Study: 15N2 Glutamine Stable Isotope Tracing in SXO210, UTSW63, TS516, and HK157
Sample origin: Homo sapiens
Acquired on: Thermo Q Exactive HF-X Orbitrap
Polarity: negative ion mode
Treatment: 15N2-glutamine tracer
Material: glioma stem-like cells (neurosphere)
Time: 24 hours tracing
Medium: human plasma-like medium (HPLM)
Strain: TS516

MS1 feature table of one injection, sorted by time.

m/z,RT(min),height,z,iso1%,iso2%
288.909,10.75,5.5e4,-,-,-
154.026,10.75,4.8e4,-,-,-
217.029,10.77,2.6e5,-,-,-
194.940,10.77,3.5e4,-,-,-
168.994,10.79,3.8e4,-,-,-
538.860,10.79,3.6e4,-,-,-
162.960,10.81,3.6e4,-,-,-
262.955,10.83,2.3e5,-,-,-
368.919,10.83,5.3e4,-,-,-
164.994,10.83,5.0e4,-,-,-
166.054,10.85,2.6e5,-,-,-
173.957,10.85,2.5e5,-,-,-
204.970,10.85,1.5e5,-,-,-
302.947,10.85,1.1e5,-,-,-
286.916,10.85,7.9e4,-,-,-
482.961,10.85,6.6e4,-,-,-
483.958,10.85,4.9e4,-,-,-
234.921,10.85,4.8e4,-,-,-
154.950,10.85,3.7e4,-,-,-
352.945,10.85,3.5e4,-,-,-
220.944,10.87,2.2e5,-,-,-
181.015,10.87,1.1e5,-,-,-
110.036,10.87,8.8e4,-,-,-
216.036,10.87,5.4e4,-,-,-
310.902,10.89,4.9e4,-,-,-
168.985,10.91,4.9e4,-,-,-
174.962,10.91,4.3e4,-,-,-
172.953,10.91,4.0e4,-,-,-
254.961,10.93,8.5e4,-,-,-
119.037,10.93,3.5e4,-,-,-
99.006,10.95,5.0e5,-,-,-
178.972,10.95,9.6e4,-,-,-
114.980,10.95,9.5e4,-,-,-
298.931,10.95,6.0e4,-,-,-
362.906,10.95,5.0e4,-,-,-
418.901,10.95,4.7e4,-,-,-
378.880,10.95,4.5e4,-,-,-
342.882,10.95,3.6e4,-,-,-
174.954,10.97,1.6e5,-,-,-
220.887,10.97,1.1e5,-,-,-
440.883,10.99,4.1e4,-,-,-
232.979,11.01,2.4e5,-,-,-
294.993,11.01,5.1e4,-,-,-
111.009,11.03,2.7e5,-,-,-
154.965,11.03,1.9e5,-,-,-
189.040,11.03,5.6e4,-,-,-
310.978,11.03,3.5e4,-,-,-
85.029,11.05,9.6e4,-,-,-
278.928,11.05,7.5e4,-,-,-
384.893,11.05,4.9e4,-,-,-
154.947,11.07,6.1e5,-,-,-
173.009,11.07,2.2e5,-,-,-
129.019,11.07,1.6e5,-,-,-
318.921,11.07,7.8e4,-,-,-
181.015,11.08,1.1e5,-,-,-
140.986,11.08,4.8e4,-,-,-
339.927,11.08,3.9e4,-,-,-
178.934,11.08,3.5e4,-,-,-
191.069,11.08,3.5e4,-,-,-
286.973,11.10,7.7e4,-,-,-
168.949,11.10,6.7e4,-,-,-
118.969,11.10,6.3e4,-,-,-
124.999,11.14,5.6e5,-,-,-
169.031,11.14,6.2e4,-,-,-
119.059,11.14,3.9e4,-,-,-
168.031,11.14,3.8e4,-,-,-
99.008,11.16,4.3e4,-,-,-
422.087,11.18,7.9e4,-,-,-
175.024,11.18,4.0e4,-,-,-
160.892,11.20,2.6e5,-,-,-
161.894,11.20,1.5e5,-,-,-
344.958,11.20,1.1e5,-,-,-
312.849,11.20,9.8e4,-,-,-
317.848,11.20,6.3e4,-,-,-
224.853,11.20,6.0e4,-,-,-
320.850,11.20,5.4e4,-,-,-
236.870,11.22,5.3e5,-,-,-
156.894,11.22,1.9e5,-,-,-
315.848,11.22,9.0e4,-,-,-
141.048,11.22,5.0e4,-,-,-
235.871,11.22,4.7e4,-,-,-
243.872,11.22,3.7e4,-,-,-
242.872,11.24,5.3e5,-,-,-
162.893,11.24,3.5e5,-,-,-
159.894,11.24,2.2e5,-,-,-
164.895,11.24,1.4e5,-,-,-
158.893,11.24,1.3e5,-,-,-
316.847,11.24,1.2e5,-,-,-
241.870,11.24,7.3e4,-,-,-
314.847,11.24,7.1e4,-,-,-
168.985,11.24,5.5e4,-,-,-
181.009,11.26,3.1e5,-,-,-
318.848,11.26,1.6e5,-,-,-
99.008,11.26,4.5e4,-,-,-
116.905,11.26,4.3e4,-,-,-
105.019,11.26,4.0e4,-,-,-
227.021,11.26,4.0e4,-,-,-
384.832,11.28,3.7e4,-,-,-
302.890,11.30,8.6e4,-,-,-
400.924,11.34,4.6e4,-,-,-
260.918,11.36,4.0e4,-,-,-
139.975,11.36,3.9e4,-,-,-
233.978,11.38,3.8e4,-,-,-
368.976,11.38,3.7e4,-,-,-
156.991,11.40,7.8e5,-,-,-
100.985,11.40,1.3e5,-,-,-
260.975,11.40,3.7e4,-,-,-
96.969,11.42,5.6e5,-,-,-
321.038,11.42,3.8e4,-,-,-
101.042,11.46,3.6e4,-,-,-
119.011,11.48,4.7e4,-,-,-
109.040,11.48,3.9e4,-,-,-
137.003,11.50,4.9e5,-,-,-
161.959,11.50,2.0e5,-,-,-
188.970,11.50,1.6e5,-,-,-
462.067,11.50,4.6e4,-,-,-
119.037,11.50,3.6e4,-,-,-
201.025,11.51,1.2e5,-,-,-
116.930,11.51,5.9e4,-,-,-
141.048,11.51,4.3e4,-,-,-
278.986,11.51,4.2e4,-,-,-
116.952,11.53,5.7e4,-,-,-
169.031,11.53,5.3e4,-,-,-
194.957,11.53,4.9e4,-,-,-
144.975,11.55,6.8e4,-,-,-
195.042,11.55,3.7e4,-,-,-
172.916,11.55,3.5e4,-,-,-
168.993,11.57,3.7e4,-,-,-
116.983,11.59,9.2e4,-,-,-
178.972,11.61,8.8e4,-,-,-
521.983,11.61,3.5e4,1,52,-
289.010,11.63,5.1e4,2,53,-
119.059,11.63,4.8e4,-,-,-
638.965,11.63,4.1e4,-,-,-
580.023,11.65,1.1e5,1,45,-
194.956,11.65,7.0e4,-,-,-
137.003,11.67,5.0e5,-,-,-
579.027,11.67,2.5e5,-,-,-
402.994,11.67,5.2e4,-,-,-
116.025,11.69,1.8e5,-,-,-
601.009,11.69,7.8e4,-,-,-
89.014,11.69,6.8e4,-,-,-
203.021,11.71,2.3e5,-,-,-
338.988,11.71,5.8e4,-,-,-
168.987,11.73,8.2e4,-,-,-
178.972,11.73,7.8e4,-,-,-
194.855,11.75,7.6e4,-,-,-
159.031,11.75,4.9e4,-,-,-
194.900,11.75,3.5e4,-,-,-
146.966,11.77,5.3e4,-,-,-
384.951,11.77,4.7e4,-,-,-
345.015,11.77,4.1e4,-,-,-
178.972,11.79,8.0e4,-,-,-
168.948,11.79,6.8e4,-,-,-
456.857,11.81,4.6e4,-,-,-
194.900,11.83,4.7e4,-,-,-
131.082,11.87,7.6e4,-,-,-
156.944,11.89,4.3e4,-,-,-
384.832,11.89,4.0e4,-,-,-
213.085,11.91,3.8e4,-,-,-
485.198,11.92,1.3e5,-,-,-
76.970,11.94,1.2e5,-,-,-
116.905,11.94,9.1e4,-,-,-
194.856,11.94,7.4e4,-,-,-
156.991,11.96,7.3e5,-,-,-
134.047,11.98,7.8e4,-,-,-
318.864,11.98,3.5e4,-,-,-
101.080,11.98,3.5e4,-,-,-
137.003,12.00,6.3e5,-,-,-
141.048,12.00,5.1e4,-,-,-
251.032,12.00,4.6e4,-,-,-
119.059,12.00,4.5e4,-,-,-
385.111,12.00,3.6e4,-,-,-
142.020,12.02,1.5e5,-,-,-
330.033,12.02,4.5e4,-,-,-
168.948,12.06,6.3e4,-,-,-
263.012,12.06,5.4e4,-,-,-
127.001,12.06,4.2e4,-,-,-
98.967,12.06,4.1e4,-,-,-
73.018,12.06,3.9e4,-,-,-
276.943,12.06,3.8e4,-,-,-
351.860,12.08,7.1e4,-,-,-
392.863,12.08,3.5e4,-,-,-
224.852,12.10,7.2e4,-,-,-
115.920,12.10,5.0e4,-,-,-
410.987,12.10,4.1e4,-,-,-
116.952,12.12,1.9e5,-,-,-
176.895,12.12,7.0e4,-,-,-
220.913,12.12,4.3e4,-,-,-
99.007,12.14,4.4e5,-,-,-
194.956,12.14,1.5e5,1,15,-
194.901,12.14,1.0e5,-,-,-
169.030,12.14,6.5e4,-,-,-
193.911,12.14,3.9e4,-,-,-
73.041,12.14,3.9e4,-,-,-
275.880,12.14,3.6e4,-,-,-
352.857,12.14,3.5e4,-,-,-
428.837,12.18,4.4e4,-,-,-
141.020,12.18,3.7e4,-,-,-
384.831,12.20,3.9e4,-,-,-
360.989,12.20,3.9e4,-,-,-
146.046,12.20,3.6e4,-,-,-
116.905,12.22,1.6e5,-,-,-
194.856,12.22,1.1e5,-,-,-
118.932,12.22,7.4e4,-,-,-
140.986,12.22,4.4e4,-,-,-
134.894,12.24,5.2e5,-,-,-
118.927,12.24,2.5e5,-,-,-
316.890,12.24,7.4e4,-,-,-
224.850,12.24,7.4e4,-,-,-
135.894,12.24,5.4e4,-,-,-
136.891,12.26,1.5e5,-,-,-
99.926,12.26,1.2e5,-,-,-
194.901,12.26,7.4e4,-,-,-
138.910,12.26,5.5e4,-,-,-
236.887,12.26,5.4e4,-,-,-
165.040,12.26,4.0e4,-,-,-
114.934,12.28,5.0e5,-,-,-
270.888,12.28,1.0e5,-,-,-
328.984,12.28,7.7e4,-,-,-
96.977,12.28,3.7e4,-,-,-
192.911,12.30,5.2e5,-,-,-
273.883,12.30,3.9e5,1,12,-
274.880,12.30,1.4e5,-,-,-
278.981,12.30,1.3e5,-,-,-
76.970,12.30,1.3e5,-,-,-
176.895,12.30,6.9e4,-,-,-
216.853,12.30,6.6e4,-,-,-
72.009,12.30,4.0e4,-,-,-
350.860,12.31,2.3e5,-,-,-
366.986,12.31,5.4e4,-,-,-
194.855,12.33,1.5e5,-,-,-
178.972,12.33,7.8e4,-,-,-
294.831,12.33,3.8e4,-,-,-
239.077,12.35,4.0e4,-,-,-
156.991,12.37,7.4e5,-,-,-
76.970,12.37,1.1e5,-,-,-
224.852,12.37,6.3e4,-,-,-
168.985,12.37,5.0e4,-,-,-
119.011,12.37,3.9e4,-,-,-
269.212,12.37,3.7e4,-,-,-
116.952,12.39,1.6e5,-,-,-
194.956,12.41,1.5e5,-,-,-
99.926,12.41,1.0e5,-,-,-
194.911,12.41,4.9e4,-,-,-
127.001,12.41,3.5e4,-,-,-
426.961,12.43,4.7e4,-,-,-
149.994,12.43,3.7e4,-,-,-
185.011,12.45,3.4e5,-,-,-
112.937,12.47,7.9e4,-,-,-
178.934,12.47,4.2e4,-,-,-
96.977,12.49,3.7e4,-,-,-
440.883,12.49,3.5e4,-,-,-
119.010,12.51,5.0e4,-,-,-
80.012,12.53,3.6e4,-,-,-
194.957,12.55,7.6e4,-,-,-
194.901,12.55,4.6e4,-,-,-
176.010,12.57,1.9e5,-,-,-
141.013,12.59,4.8e4,-,-,-
119.059,12.63,4.6e4,-,-,-
141.048,12.63,4.6e4,-,-,-
385.111,12.63,3.8e4,-,-,-
99.006,12.65,4.8e5,-,-,-
174.992,12.65,5.0e4,-,-,-
155.037,12.65,3.7e4,-,-,-
96.977,12.65,3.7e4,-,-,-
187.097,12.65,3.7e4,-,-,-
174.962,12.67,3.6e4,-,-,-
116.905,12.70,7.0e4,-,-,-
194.855,12.72,7.6e4,-,-,-
154.966,12.72,3.5e4,-,-,-
178.972,12.74,6.0e4,-,-,-
169.031,12.74,5.3e4,-,-,-
204.005,12.80,4.4e5,1,8,-
160.015,12.80,3.1e5,1,7,-
194.909,12.80,8.7e4,-,-,-
117.009,12.80,8.3e4,-,-,-
361.007,12.82,4.8e4,-,-,-
146.046,12.82,3.6e4,-,-,-
384.829,12.82,3.6e4,-,-,-
302.051,12.84,6.8e5,1,11,-
342.044,12.84,3.4e5,1,14,-
240.051,12.84,2.3e5,1,11,-
358.018,12.84,1.4e5,-,-,-
303.049,12.84,1.2e5,-,-,-
364.026,12.84,1.0e5,-,-,-
380.000,12.84,8.9e4,-,-,-
401.982,12.84,6.5e4,-,-,-
343.041,12.84,5.3e4,-,-,-
386.008,12.84,5.2e4,-,-,-
119.036,12.84,4.8e4,-,-,-
440.008,12.84,4.8e4,-,-,-
140.986,12.84,4.1e4,-,-,-
321.059,12.86,1.8e5,1,12,-
110.024,12.86,1.5e5,-,-,-
284.041,12.86,5.4e4,-,-,-
159.527,12.88,5.4e4,-,-,-
241.048,12.88,4.1e4,-,-,-
483.985,12.88,3.6e4,-,-,-
288.909,12.90,5.7e4,-,-,-
145.098,12.94,4.0e5,1,7,-
227.913,12.94,5.4e4,-,-,-
136.943,12.96,2.2e5,-,-,-
142.929,12.96,1.2e5,-,-,-
211.939,12.96,6.5e4,-,-,-
227.101,12.98,1.4e5,-,-,-
194.856,13.00,4.9e4,-,-,-
168.949,13.00,4.7e4,-,-,-
325.161,13.00,4.3e4,-,-,-
110.940,13.02,1.5e5,-,-,-
141.048,13.04,5.0e4,-,-,-
119.037,13.04,4.1e4,-,-,-
169.029,13.06,5.9e4,-,-,-
119.059,13.06,4.8e4,-,-,-
85.004,13.06,3.7e4,-,-,-
73.041,13.06,3.7e4,-,-,-
224.849,13.07,5.8e4,-,-,-
168.985,13.07,5.4e4,-,-,-
494.866,13.07,5.0e4,-,-,-
126.905,13.07,3.7e4,-,-,-
76.970,13.09,1.5e5,-,-,-
452.884,13.13,4.5e4,-,-,-
73.030,13.15,3.7e4,-,-,-
309.170,13.17,4.8e4,-,-,-
160.999,13.19,4.4e4,-,-,-
224.850,13.21,4.9e4,-,-,-
370.881,13.27,2.4e5,-,-,-
217.029,13.29,2.6e5,-,-,-
556.869,13.29,7.4e4,-,-,-
146.966,13.29,3.6e4,-,-,-
232.937,13.31,1.4e5,-,-,-
143.991,13.31,5.5e4,-,-,-
96.977,13.31,4.4e4,-,-,-
76.970,13.35,1.4e5,-,-,-
132.982,13.35,3.6e4,-,-,-
312.911,13.39,4.1e4,-,-,-
236.105,13.39,3.6e4,-,-,-
156.991,13.41,7.6e5,1,5,-
99.006,13.41,4.9e5,-,-,-
191.023,13.41,3.8e4,-,-,-
194.956,13.43,4.1e4,-,-,-
412.862,13.45,5.7e4,-,-,-
354.921,13.46,3.6e4,-,-,-
173.104,13.48,4.4e5,-,-,-
131.082,13.50,1.0e5,-,-,-
194.910,13.50,5.8e4,-,-,-
390.888,13.50,4.1e4,-,-,-
292.958,13.56,2.2e5,-,-,-
292.946,13.56,4.2e4,-,-,-
194.856,13.56,3.7e4,-,-,-
255.107,13.58,8.5e4,-,-,-
313.931,13.58,6.2e4,-,-,-
142.996,13.60,6.7e4,-,-,-
170.997,13.60,5.1e4,-,-,-
410.928,13.62,7.2e4,-,-,-
299.002,13.62,6.1e4,-,-,-
239.077,13.62,4.0e4,-,-,-
238.891,13.64,1.6e5,-,-,-
286.912,13.66,9.7e4,-,-,-
120.972,13.66,7.6e4,-,-,-
161.045,13.66,4.7e4,-,-,-
310.902,13.66,4.2e4,-,-,-
155.037,13.66,3.6e4,-,-,-
122.024,13.68,7.5e4,-,-,-
409.898,13.70,3.5e4,-,-,-
370.935,13.72,7.3e4,-,-,-
184.938,13.72,4.7e4,-,-,-
141.048,13.74,4.7e4,-,-,-
119.011,13.74,3.5e4,-,-,-
311.914,13.78,5.4e4,-,-,-
212.021,13.80,7.7e5,-,-,-
251.947,13.80,6.2e4,-,-,-
389.891,13.80,6.0e4,-,-,-
332.951,13.80,4.8e4,-,-,-
217.029,13.81,2.2e5,-,-,-
274.947,13.83,8.3e4,-,-,-
209.934,13.87,4.8e4,-,-,-
285.989,13.87,4.0e4,-,-,-
196.904,13.89,4.2e4,-,-,-
103.040,13.89,3.9e4,-,-,-
466.869,13.89,3.6e4,-,-,-
263.035,13.91,5.7e4,-,-,-
148.999,13.91,3.6e4,-,-,-
470.894,13.93,9.6e4,-,-,-
566.840,13.93,5.9e4,-,-,-
178.972,13.93,5.8e4,-,-,-
154.960,13.97,2.2e5,-,-,-
430.860,13.97,7.3e4,-,-,-
87.045,13.99,5.5e5,-,-,-
121.031,13.99,1.0e5,-,-,-
388.891,14.01,2.6e5,-,-,-
168.987,14.01,7.6e4,-,-,-
550.861,14.01,5.4e4,-,-,-
654.846,14.01,3.6e4,-,-,-
392.917,14.03,1.1e5,-,-,-
372.878,14.03,4.1e4,-,-,-
396.889,14.05,6.6e4,-,-,-
95.025,14.05,4.8e4,-,-,-
214.926,14.05,3.9e4,-,-,-
169.030,14.07,6.1e4,-,-,-
